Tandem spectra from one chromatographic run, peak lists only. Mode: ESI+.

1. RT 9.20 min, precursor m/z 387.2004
'109.1014': 154; '223.0636': 191; '255.1178': 42; '341.2002': 101; '368.4060': 152;
'385.2732': 168; '385.3039': 138; '387.1995': 999

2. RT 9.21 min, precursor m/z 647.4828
'115.0763': 138; '115.1129': 625; '116.1176': 58; '117.0930': 719; '118.0947': 51;
'173.1549': 999; '174.1579': 66; '175.1353': 769; '176.1376': 92; '231.1965': 199;
'233.1771': 421; '234.1805': 45; '291.2177': 268; '292.2224': 69; '349.2629': 162;
'407.3006': 117; '465.3418': 75; '523.3820': 51

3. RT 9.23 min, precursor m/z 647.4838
'101.0986': 95; '115.0768': 117; '115.1129': 467; '117.0928': 999; '173.1551': 921;
'174.1587': 129; '175.1345': 585; '176.1376': 57; '217.1818': 37; '231.1961': 198;
'233.1762': 540; '234.1733': 49; '291.2169': 271; '292.2237': 37; '349.2587': 75;
'407.3045': 66; '465.3452': 67; '523.3845': 39

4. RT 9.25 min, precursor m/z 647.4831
'99.0817': 56; '101.0977': 109; '115.0756': 121; '115.1136': 651; '116.1160': 79;
'117.0928': 920; '118.0959': 63; '159.1388': 57; '173.1550': 999; '174.1604': 115;
'175.1343': 960; '176.1364': 74; '231.1951': 168; '233.1755': 681; '234.1796': 85;
'291.2185': 335; '349.2599': 154; '407.3025': 78

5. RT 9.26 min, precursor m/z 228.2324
'124.1164': 95; '133.0918': 278; '155.9767': 208; '210.1504': 155; '228.2343': 999

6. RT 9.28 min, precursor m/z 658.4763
'81.0334': 94; '115.0768': 80; '115.1133': 519; '117.0922': 276; '159.1363': 77;
'173.1554': 999; '174.1609': 119; '175.1331': 261; '214.1560': 113; '231.1967': 369;
'233.1747': 305; '243.1746': 138; '289.2385': 99; '291.2208': 111; '349.2602': 83;
'369.2516': 104; '429.2904': 77; '487.3151': 76

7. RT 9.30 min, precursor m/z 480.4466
'111.0443': 64; '115.1156': 133; '135.1163': 96; '157.1288': 63; '170.9876': 77;
'185.0856': 44; '203.1247': 61; '226.2149': 999; '227.2180': 119; '228.2195': 71;
'244.2301': 328; '245.2375': 89; '254.2432': 49; '272.2544': 57; '273.2631': 56;
'464.4297': 69; '478.3528': 75; '480.4421': 64

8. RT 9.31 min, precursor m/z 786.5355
'115.0757': 71; '118.0937': 81; '124.0885': 999; '125.0891': 219; '327.0758': 188;
'383.1420': 68; '439.1898': 175; '495.2695': 221; '496.2610': 89; '551.3248': 292;
'607.4061': 228; '608.3839': 91; '608.4099': 88; '663.4557': 682; '663.5037': 115;
'664.4532': 313; '665.4551': 107; '786.5262': 179

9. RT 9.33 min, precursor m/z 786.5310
'124.0875': 999; '125.0850': 132; '127.0907': 110; '204.1543': 102; '289.2385': 75;
'328.0892': 89; '383.1451': 158; '439.2067': 118; '495.2630': 226; '496.2737': 85;
'551.3303': 122; '552.3304': 158; '607.3669': 88; '608.3885': 102; '663.4520': 800;
'664.4512': 348; '665.4529': 128; '786.5334': 154

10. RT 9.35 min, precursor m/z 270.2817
'109.1021': 137; '179.1076': 121; '196.1023': 117; '217.1914': 121; '223.1044': 115;
'228.2336': 78; '240.2341': 110; '251.1248': 37; '270.2782': 999

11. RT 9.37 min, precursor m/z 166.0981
'165.0437': 51; '165.0881': 164; '166.0981': 999; '166.1387': 197; '166.1624': 191

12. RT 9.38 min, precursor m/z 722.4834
'87.0486': 83; '173.1534': 95; '203.1285': 83; '252.2521': 78; '264.2069': 78;
'297.2809': 100; '383.1426': 252; '384.1404': 93; '399.2436': 77; '439.2031': 455;
'495.2617': 385; '496.2768': 122; '551.3189': 154; '552.3352': 105; '607.3917': 321;
'608.3893': 96; '663.4499': 999; '664.4601': 460

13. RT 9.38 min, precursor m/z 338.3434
'114.0925': 348; '121.1031': 218; '123.0816': 148; '167.1037': 408; '169.0891': 144;
'170.1558': 169; '184.1718': 229; '279.1492': 127; '293.1947': 186; '303.1568': 148;
'321.1669': 183; '321.2762': 289; '321.3033': 232; '335.0649': 49; '336.1942': 98;
'338.3451': 999

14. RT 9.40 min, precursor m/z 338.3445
'102.0688': 178; '110.1040': 132; '139.1473': 185; '219.0948': 100; '254.2472': 243;
'311.0318': 111; '338.3405': 999

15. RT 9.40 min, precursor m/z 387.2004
'327.1676': 589; '329.2008': 820; '339.3496': 564; '385.2556': 999; '385.3481': 961

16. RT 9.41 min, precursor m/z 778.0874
'117.0946': 117; '191.1304': 52; '204.1406': 66; '247.1855': 80; '297.9309': 87;
'317.9427': 61; '351.1628': 52; '449.9604': 160; '450.9550': 55; '693.9879': 999;
'694.9974': 120; '696.0009': 80; '736.0388': 391; '737.0379': 84; '775.6072': 58;
'775.6687': 54; '776.5516': 71; '778.0837': 465

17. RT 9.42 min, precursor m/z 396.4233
'216.1852': 92; '247.2442': 46; '258.2257': 29; '284.2948': 63; '299.1575': 120;
'312.3229': 44; '396.4178': 999

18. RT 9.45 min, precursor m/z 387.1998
'97.1027': 108; '157.0872': 55; '240.2239': 46; '266.2626': 65; '297.1935': 126;
'300.1443': 41; '327.2837': 69; '339.3501': 60; '341.1981': 51; '379.3567': 28;
'380.3372': 40; '384.3758': 31; '385.2892': 71; '387.2027': 999

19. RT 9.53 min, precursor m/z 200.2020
'95.0838': 999; '123.0835': 809; '155.9740': 861; '181.1234': 999

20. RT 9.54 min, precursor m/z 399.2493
'124.0874': 74; '145.1011': 232; '175.1101': 87; '195.1344': 141; '199.0750': 666;
'253.0107': 71; '285.2228': 192; '299.1636': 360; '303.1673': 175; '326.1706': 198;
'338.3344': 188; '370.0857': 61; '397.3142': 185; '397.3702': 111; '399.2458': 999

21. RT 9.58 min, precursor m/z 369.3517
'97.1043': 118; '115.1132': 134; '134.1120': 125; '162.1353': 160; '179.1081': 92;
'179.1361': 144; '193.1641': 88; '201.1645': 138; '202.1661': 94; '203.1786': 101;
'215.1820': 121; '219.2099': 142; '229.1889': 97; '234.2313': 105; '259.2515': 120;
'273.2539': 86; '287.2701': 138; '369.3550': 999

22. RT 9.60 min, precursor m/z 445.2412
'99.1127': 226; '113.1242': 235; '149.0826': 249; '163.0687': 226; '183.1986': 221;
'201.0784': 189; '287.1714': 221; '327.2117': 244; '342.1997': 345; '345.1531': 244;
'385.2243': 175; '399.2317': 203; '411.2368': 203; '429.0946': 166; '430.1122': 198;
'443.3200': 304; '443.3413': 299; '445.2426': 999

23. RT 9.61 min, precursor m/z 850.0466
'87.0415': 50; '175.1311': 44; '203.1286': 39; '228.9100': 56; '236.9657': 70;
'299.9221': 48; '411.9373': 44; '543.9709': 43; '563.9702': 59; '583.9802': 72;
'635.9657': 38; '655.9700': 63; '675.9830': 185; '695.9904': 41; '808.0029': 999;
'808.9971': 189; '847.6504': 37; '850.0507': 460

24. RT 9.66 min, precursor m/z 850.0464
'236.9558': 31; '246.9238': 37; '256.9655': 33; '299.9308': 47; '320.9242': 31;
'411.9487': 49; '431.9499': 56; '451.9560': 34; '471.9559': 42; '543.9647': 54;
'563.9667': 35; '583.9707': 36; '655.9890': 34; '675.9888': 137; '808.0027': 999;
'809.0046': 194; '810.0027': 40; '850.0471': 498

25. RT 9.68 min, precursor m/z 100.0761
'99.0570': 259; '100.0567': 282; '100.0767': 999; '100.1146': 325

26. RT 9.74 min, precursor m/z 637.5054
'177.1171': 49; '232.2199': 53; '250.2552': 31; '258.1533': 44; '297.2779': 36;
'306.1978': 37; '307.2597': 36; '348.8581': 34; '353.1404': 31; '354.2843': 33;
'370.3147': 29; '379.1914': 36; '579.3491': 38; '601.4315': 49; '634.5662': 35;
'635.4523': 31; '635.5027': 95; '637.5038': 999

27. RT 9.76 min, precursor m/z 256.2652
'238.1203': 163; '256.2657': 999

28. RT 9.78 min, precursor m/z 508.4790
'226.2142': 528; '227.2168': 286; '244.2235': 187; '245.2379': 99; '254.2464': 999;
'255.2276': 153; '255.2547': 94; '256.2551': 122; '266.2536': 94; '268.2682': 109;
'271.2773': 129; '272.2554': 198; '281.2936': 99; '282.2839': 189; '295.2098': 116;
'308.2659': 112; '407.1263': 99; '508.4735': 210

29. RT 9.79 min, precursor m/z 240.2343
'139.9857': 203; '181.1322': 326; '213.1119': 326; '240.2339': 999

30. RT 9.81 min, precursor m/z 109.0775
'108.0572': 113; '109.0778': 999

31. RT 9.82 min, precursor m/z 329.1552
'174.9915': 999; '178.1181': 816; '199.1710': 675; '261.1300': 464; '283.2919': 506;
'291.0492': 492; '314.8699': 183; '327.1869': 520

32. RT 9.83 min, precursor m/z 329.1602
'97.0615': 142; '98.9812': 240; '123.1160': 122; '133.1011': 139; '165.0926': 154;
'165.1150': 119; '270.2816': 359; '311.2405': 208; '327.1357': 50; '327.1641': 74;
'327.2558': 193; '329.1577': 999

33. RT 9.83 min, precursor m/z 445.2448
'136.0864': 140; '157.0616': 244; '226.1046': 100; '359.0417': 131; '399.2181': 140;
'426.2639': 119; '443.3327': 695; '445.2387': 999

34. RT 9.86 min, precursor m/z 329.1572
'138.0615': 124; '150.0470': 51; '191.0232': 160; '194.1319': 160; '255.1040': 138;
'268.2030': 160; '270.2807': 141; '271.2783': 113; '283.1602': 101; '313.1683': 189;
'327.1526': 93; '327.2448': 220; '329.1594': 999

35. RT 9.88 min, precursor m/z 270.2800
'100.1113': 999; '211.1337': 805; '251.1875': 983

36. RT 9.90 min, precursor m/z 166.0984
'82.9481': 122; '124.0863': 93; '148.0973': 142; '166.1001': 999

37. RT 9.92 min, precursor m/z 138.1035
'137.1075': 256; '138.1035': 999

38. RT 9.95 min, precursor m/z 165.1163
'148.0867': 72; '149.0645': 102; '165.1131': 999

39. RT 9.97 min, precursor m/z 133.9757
'115.9652': 928; '123.9648': 840; '133.9739': 999

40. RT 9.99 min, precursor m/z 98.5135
'86.0069': 92; '87.0041': 999; '88.0037': 240; '96.0089': 196; '97.0080': 228

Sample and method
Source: Homo sapiens
Acquired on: maXis
Preparation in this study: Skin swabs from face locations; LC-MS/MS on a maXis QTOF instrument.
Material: facial skin swab
Time: day 14, 4 hours after use
Treatment: Colgate facial cleanser
Dataset: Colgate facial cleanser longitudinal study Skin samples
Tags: Facial cleanser, skin, temporal
